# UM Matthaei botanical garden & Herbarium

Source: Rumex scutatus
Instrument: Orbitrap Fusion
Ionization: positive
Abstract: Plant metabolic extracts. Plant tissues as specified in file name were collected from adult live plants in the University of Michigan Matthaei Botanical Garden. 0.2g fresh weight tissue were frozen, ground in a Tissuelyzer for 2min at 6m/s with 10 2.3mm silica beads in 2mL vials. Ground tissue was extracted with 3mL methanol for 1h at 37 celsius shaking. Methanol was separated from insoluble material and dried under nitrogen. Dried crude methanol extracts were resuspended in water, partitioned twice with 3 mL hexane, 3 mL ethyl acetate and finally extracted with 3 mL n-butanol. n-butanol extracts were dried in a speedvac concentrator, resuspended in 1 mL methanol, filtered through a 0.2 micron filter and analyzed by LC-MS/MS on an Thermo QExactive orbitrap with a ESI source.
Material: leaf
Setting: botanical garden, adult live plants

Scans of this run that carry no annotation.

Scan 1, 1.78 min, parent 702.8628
{90.9770, 7}, {158.9640, 13}, {226.9513, 100}, {294.9386, 5}, {362.9256, 18}, {430.9159, 4}

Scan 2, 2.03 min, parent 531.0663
{158.9963, 32}, {219.0170, 86}, {237.0275, 41}, {277.0222, 19}, {293.0187, 25}, {295.0342, 41}, {351.0233, 94}, {381.0486, 44}, {399.0597, 100}, {531.0646, 43}

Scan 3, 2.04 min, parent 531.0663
{158.9966, 17}, {177.0073, 18}, {219.0177, 65}, {237.0275, 31}, {277.0226, 19}, {295.0327, 22}, {351.0238, 100}, {381.0495, 37}, {399.0596, 77}, {531.0690, 32}

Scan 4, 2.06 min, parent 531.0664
{158.9965, 23}, {219.0173, 68}, {237.0284, 30}, {261.0276, 17}, {277.0235, 22}, {295.0327, 27}, {351.0234, 100}, {381.0498, 28}, {399.0587, 70}, {531.0655, 32}

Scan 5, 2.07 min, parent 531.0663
{158.9965, 25}, {219.0172, 69}, {237.0284, 29}, {261.0285, 20}, {277.0228, 25}, {295.0342, 29}, {351.0237, 100}, {381.0500, 21}, {399.0594, 63}, {531.0627, 27}

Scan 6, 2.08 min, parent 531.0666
{158.9966, 21}, {219.0177, 65}, {237.0281, 42}, {248.9919, 23}, {277.0231, 22}, {295.0345, 32}, {351.0236, 100}, {381.0484, 31}, {399.0594, 62}, {531.0624, 33}

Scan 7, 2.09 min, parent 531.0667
{158.9964, 22}, {219.0172, 73}, {237.0287, 32}, {277.0235, 22}, {295.0351, 27}, {335.2437, 19}, {351.0239, 100}, {381.0504, 22}, {399.0595, 43}, {531.0663, 19}

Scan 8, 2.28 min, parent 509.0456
{219.0168, 34}, {232.9965, 13}, {237.0271, 24}, {245.0337, 17}, {317.0191, 29}, {335.0274, 100}, {335.2922, 14}, {353.0382, 19}, {491.0326, 18}, {509.0453, 16}

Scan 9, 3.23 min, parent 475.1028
{255.0180, 16}, {273.0277, 14}, {323.0448, 19}, {335.2614, 15}, {347.0430, 9}, {365.0559, 9}, {375.0387, 11}, {393.0487, 15}, {411.0591, 33}, {429.0706, 100}

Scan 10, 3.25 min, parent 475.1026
{237.0072, 16}, {255.0175, 19}, {323.0434, 17}, {335.2689, 11}, {347.0439, 13}, {365.0540, 10}, {375.0396, 9}, {393.0485, 24}, {411.0600, 36}, {429.0705, 100}

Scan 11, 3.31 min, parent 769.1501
{219.0173, 25}, {237.0276, 10}, {297.0284, 7}, {335.3083, 18}, {381.0489, 72}, {399.0601, 100}, {427.0535, 32}, {561.0913, 16}, {577.6443, 7}, {746.1765, 11}

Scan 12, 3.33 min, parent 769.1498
{201.0072, 4}, {219.0179, 20}, {237.0282, 14}, {265.0225, 5}, {297.0281, 10}, {333.0284, 7}, {381.0490, 85}, {399.0598, 100}, {427.0548, 40}, {561.0927, 20}

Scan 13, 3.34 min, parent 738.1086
{163.0394, 7}, {275.9704, 16}, {275.9931, 20}, {290.0114, 7}, {329.9818, 10}, {335.2863, 17}, {377.9835, 7}, {378.0252, 41}, {396.0133, 100}, {558.0677, 7}

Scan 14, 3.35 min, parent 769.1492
{219.0174, 25}, {237.0278, 14}, {297.0276, 11}, {321.0259, 5}, {333.0276, 5}, {335.3005, 7}, {381.0487, 82}, {399.0593, 100}, {427.0543, 32}, {561.0896, 24}

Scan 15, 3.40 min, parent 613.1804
{71.9226, 8}, {100.8563, 8}, {116.1050, 8}, {219.0179, 8}, {237.0288, 11}, {275.0797, 19}, {293.0901, 78}, {439.1268, 100}, {449.1297, 11}, {607.2300, 8}

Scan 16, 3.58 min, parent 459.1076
{239.0224, 23}, {257.0331, 13}, {307.0488, 21}, {315.0171, 12}, {331.0472, 16}, {333.0278, 32}, {349.0592, 11}, {377.0553, 9}, {395.0649, 35}, {413.0752, 100}

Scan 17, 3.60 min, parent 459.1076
{239.0227, 26}, {257.0329, 14}, {289.0374, 14}, {307.0486, 20}, {315.0179, 11}, {331.0486, 14}, {333.0284, 32}, {377.0544, 10}, {395.0644, 30}, {413.0753, 100}

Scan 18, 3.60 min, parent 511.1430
{86.0965, 9}, {185.0410, 8}, {187.0361, 6}, {192.1011, 5}, {247.1275, 4}, {317.0829, 4}, {331.0985, 4}, {347.0948, 71}, {349.0876, 12}, {511.1379, 100}

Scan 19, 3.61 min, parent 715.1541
{147.0441, 100}, {239.0226, 24}, {331.0488, 24}, {333.0277, 33}, {377.0515, 28}, {395.0640, 67}, {413.0751, 74}, {541.1078, 23}, {551.1086, 17}, {715.1528, 32}

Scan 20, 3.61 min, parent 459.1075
{239.0224, 27}, {257.0329, 13}, {289.0375, 11}, {307.0482, 21}, {331.0493, 12}, {333.0284, 32}, {349.0591, 12}, {351.0352, 9}, {395.0647, 27}, {413.0752, 100}

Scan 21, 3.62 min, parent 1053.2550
{147.0439, 12}, {377.0558, 13}, {395.0656, 23}, {413.0756, 36}, {523.0899, 11}, {541.1030, 20}, {551.1082, 10}, {569.1155, 9}, {697.1428, 35}, {715.1535, 100}

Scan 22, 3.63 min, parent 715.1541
{147.0440, 100}, {239.0222, 20}, {333.0290, 26}, {359.0431, 15}, {377.0536, 29}, {395.0645, 43}, {413.0755, 54}, {523.0916, 14}, {541.1053, 17}, {715.1520, 19}

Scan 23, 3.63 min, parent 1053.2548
{147.0439, 10}, {333.0289, 8}, {377.0538, 11}, {395.0647, 25}, {413.0749, 35}, {523.0907, 12}, {541.1012, 23}, {569.1160, 6}, {697.1433, 33}, {715.1537, 100}

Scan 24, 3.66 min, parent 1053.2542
{333.0273, 9}, {377.0537, 12}, {395.0647, 21}, {413.0752, 36}, {523.0906, 11}, {541.1012, 21}, {551.1074, 8}, {569.1178, 8}, {697.1434, 35}, {715.1538, 100}

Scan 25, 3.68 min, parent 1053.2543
{147.0439, 6}, {333.0287, 9}, {377.0587, 11}, {395.0638, 16}, {413.0752, 20}, {523.0936, 8}, {541.0975, 25}, {697.1441, 21}, {715.1541, 100}, {902.0443, 6}

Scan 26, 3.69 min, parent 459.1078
{239.0216, 31}, {257.0333, 15}, {289.0390, 8}, {307.0482, 28}, {331.0481, 16}, {333.0277, 26}, {349.0573, 8}, {377.0517, 8}, {395.0642, 29}, {413.0755, 100}

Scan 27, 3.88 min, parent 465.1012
{60.8862, 3}, {68.9179, 4}, {82.9007, 4}, {147.0435, 4}, {301.0525, 20}, {303.0491, 26}, {335.2398, 10}, {335.2808, 10}, {428.8401, 5}, {465.0994, 100}

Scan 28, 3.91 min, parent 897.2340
{72.8879, 4}, {103.9891, 5}, {155.0972, 6}, {219.0175, 26}, {237.0281, 19}, {249.2486, 6}, {395.0647, 70}, {413.0752, 100}, {589.1210, 13}

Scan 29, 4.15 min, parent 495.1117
{157.0103, 7}, {229.2746, 6}, {277.0358, 6}, {301.0529, 96}, {335.2655, 21}, {337.3688, 6}, {421.7539, 6}, {440.5040, 6}, {461.7260, 6}, {495.1098, 100}

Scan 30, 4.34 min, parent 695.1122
{219.0175, 17}, {359.0083, 11}, {377.0178, 74}, {395.0298, 16}, {401.0172, 23}, {419.0288, 32}, {433.0436, 11}, {503.0460, 16}, {547.0759, 20}, {649.1067, 100}

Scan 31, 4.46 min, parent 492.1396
{190.9861, 37}, {208.9967, 100}, {219.0538, 20}, {245.0329, 21}, {263.0436, 89}, {265.0594, 21}, {281.0543, 72}, {321.0491, 71}, {339.0596, 45}, {451.1122, 43}

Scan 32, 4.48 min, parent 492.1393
{190.9861, 33}, {208.9967, 100}, {219.0538, 19}, {245.0330, 16}, {263.0435, 85}, {265.0593, 21}, {281.0542, 73}, {321.0491, 67}, {339.0597, 42}, {451.1118, 43}

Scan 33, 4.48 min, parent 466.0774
{177.9556, 29}, {234.0183, 50}, {250.0123, 26}, {277.9350, 21}, {279.0150, 29}, {303.0493, 36}, {304.0533, 100}, {333.9979, 68}, {368.0014, 26}, {424.0653, 73}

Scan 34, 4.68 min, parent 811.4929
{213.1596, 7}, {284.1240, 26}, {328.0498, 7}, {369.2133, 7}, {397.2076, 30}, {486.2556, 100}, {599.3398, 26}, {609.3609, 9}, {722.4438, 8}, {811.4908, 21}

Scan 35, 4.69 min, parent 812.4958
{284.1239, 29}, {329.0462, 41}, {397.2079, 27}, {398.2114, 23}, {486.2558, 87}, {487.2587, 100}, {577.0999, 15}, {600.3430, 29}, {723.4480, 16}, {812.4968, 37}

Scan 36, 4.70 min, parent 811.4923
{213.1598, 6}, {284.1239, 21}, {369.2129, 7}, {397.2078, 28}, {486.2556, 100}, {510.2928, 4}, {599.3397, 24}, {609.3601, 10}, {722.4457, 9}, {811.4951, 19}

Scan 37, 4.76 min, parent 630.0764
{335.2747, 7}, {340.9991, 11}, {359.0078, 16}, {377.0177, 100}, {395.0288, 32}, {401.0179, 14}, {419.0291, 21}, {485.0394, 8}, {503.0507, 17}, {545.0607, 29}

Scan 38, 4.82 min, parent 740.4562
{70.0661, 9}, {86.0970, 8}, {155.0823, 12}, {187.0710, 7}, {213.1597, 18}, {243.1344, 8}, {284.1237, 36}, {397.2093, 11}, {415.2180, 100}, {528.2988, 16}

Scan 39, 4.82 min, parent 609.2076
{247.0486, 35}, {265.0593, 58}, {283.0699, 7}, {289.0592, 73}, {301.0599, 7}, {307.0700, 20}, {335.1754, 6}, {359.1002, 5}, {401.1130, 13}, {419.1221, 100}

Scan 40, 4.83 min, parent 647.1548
{284.9987, 7}, {329.0214, 26}, {347.0298, 12}, {357.0164, 43}, {373.0110, 88}, {375.0248, 34}, {391.0216, 49}, {457.0678, 57}, {475.0788, 83}, {647.1503, 100}

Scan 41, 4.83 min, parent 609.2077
{229.0372, 4}, {247.0486, 29}, {265.0594, 51}, {283.0702, 5}, {289.0592, 70}, {301.0596, 7}, {307.0695, 19}, {359.1002, 5}, {401.1120, 9}, {419.1222, 100}

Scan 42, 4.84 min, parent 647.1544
{329.0223, 27}, {339.0079, 9}, {347.0321, 14}, {357.0159, 47}, {373.0116, 82}, {375.0274, 36}, {391.0225, 46}, {457.0691, 67}, {475.0797, 96}, {647.1526, 100}

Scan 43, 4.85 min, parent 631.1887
{222.1879, 3}, {269.0288, 19}, {287.0421, 10}, {311.0406, 6}, {323.0406, 4}, {335.2584, 11}, {335.3220, 3}, {423.0927, 3}, {441.1039, 100}, {513.0358, 3}

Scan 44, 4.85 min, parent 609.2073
{229.0372, 5}, {247.0486, 31}, {265.0593, 51}, {283.0697, 5}, {289.0592, 74}, {301.0594, 8}, {307.0699, 19}, {359.1018, 4}, {401.1119, 9}, {419.1220, 100}

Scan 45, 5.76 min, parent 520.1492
{239.0225, 16}, {287.0793, 11}, {331.0482, 11}, {333.0277, 15}, {335.0424, 10}, {335.3788, 13}, {433.1178, 15}, {451.1271, 55}, {479.1211, 100}, {497.1333, 19}

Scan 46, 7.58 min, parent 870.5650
{519.2388, 13}, {520.2468, 9}, {531.2389, 13}, {533.2542, 5}, {548.2775, 6}, {591.2594, 11}, {592.2676, 25}, {593.2745, 3}, {838.5361, 4}, {870.5641, 100}

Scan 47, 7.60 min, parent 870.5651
{459.2172, 3}, {519.2389, 13}, {520.2465, 8}, {531.2386, 12}, {533.2540, 5}, {548.2779, 7}, {591.2601, 11}, {592.2673, 24}, {838.5381, 3}, {870.5640, 100}

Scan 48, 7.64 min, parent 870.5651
{519.2387, 12}, {520.2462, 8}, {531.2388, 11}, {533.2542, 6}, {548.2780, 6}, {591.2599, 11}, {592.2671, 23}, {593.2745, 4}, {838.5403, 4}, {870.5637, 100}

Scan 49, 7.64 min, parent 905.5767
{538.2527, 3}, {539.2541, 3}, {566.2476, 4}, {567.2599, 58}, {595.2565, 3}, {609.2581, 4}, {626.2727, 44}, {627.2808, 100}, {887.5563, 3}, {905.5772, 79}

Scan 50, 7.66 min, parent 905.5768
{538.2545, 2}, {539.2554, 2}, {566.2509, 3}, {567.2595, 57}, {595.2535, 4}, {609.2651, 4}, {626.2726, 44}, {627.2808, 100}, {887.5560, 2}, {905.5766, 71}

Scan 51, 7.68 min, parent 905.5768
{539.2566, 2}, {566.2485, 3}, {567.2599, 56}, {595.2528, 5}, {608.2572, 2}, {609.2634, 3}, {626.2726, 43}, {627.2807, 100}, {887.5536, 3}, {905.5765, 75}

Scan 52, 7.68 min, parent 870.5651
{459.2166, 3}, {519.2388, 12}, {520.2464, 8}, {531.2388, 13}, {533.2543, 5}, {548.2773, 6}, {591.2598, 11}, {592.2673, 25}, {593.2740, 5}, {870.5638, 100}

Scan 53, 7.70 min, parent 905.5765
{566.2483, 2}, {567.2595, 57}, {595.2535, 5}, {608.2563, 2}, {609.2538, 3}, {625.2646, 3}, {626.2724, 46}, {627.2804, 100}, {887.5565, 2}, {905.5762, 72}

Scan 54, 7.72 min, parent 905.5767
{566.2485, 3}, {567.2597, 57}, {595.2545, 4}, {608.2567, 2}, {609.2617, 4}, {625.2649, 2}, {626.2725, 47}, {627.2805, 100}, {887.5551, 2}, {905.5768, 75}

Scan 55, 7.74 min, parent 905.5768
{538.2535, 3}, {539.2597, 4}, {566.2465, 3}, {567.2598, 57}, {595.2521, 5}, {609.2648, 5}, {625.2616, 3}, {626.2723, 46}, {627.2805, 100}, {905.5766, 77}

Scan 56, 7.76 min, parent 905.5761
{539.2552, 2}, {566.2464, 5}, {567.2595, 54}, {595.2542, 5}, {608.2578, 3}, {609.2664, 4}, {626.2723, 46}, {627.2804, 100}, {887.5578, 3}, {905.5761, 75}

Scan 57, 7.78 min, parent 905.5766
{538.2491, 3}, {539.2565, 4}, {566.2488, 5}, {567.2598, 54}, {595.2570, 3}, {609.2636, 6}, {626.2724, 46}, {627.2803, 100}, {887.5618, 4}, {905.5763, 79}

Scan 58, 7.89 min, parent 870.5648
{459.2175, 3}, {519.2386, 13}, {520.2463, 9}, {531.2388, 13}, {533.2542, 6}, {548.2777, 7}, {591.2595, 11}, {592.2671, 26}, {593.2756, 4}, {870.5638, 100}

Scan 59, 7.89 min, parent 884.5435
{533.2175, 18}, {534.2246, 8}, {545.2178, 33}, {547.2335, 10}, {562.2570, 8}, {605.2388, 36}, {606.2457, 27}, {607.2545, 5}, {852.5164, 8}, {884.5429, 100}

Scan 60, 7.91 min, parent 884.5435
{533.2177, 19}, {534.2249, 9}, {545.2180, 34}, {547.2335, 9}, {562.2567, 7}, {574.2200, 4}, {605.2390, 37}, {606.2457, 28}, {852.5173, 8}, {884.5432, 100}
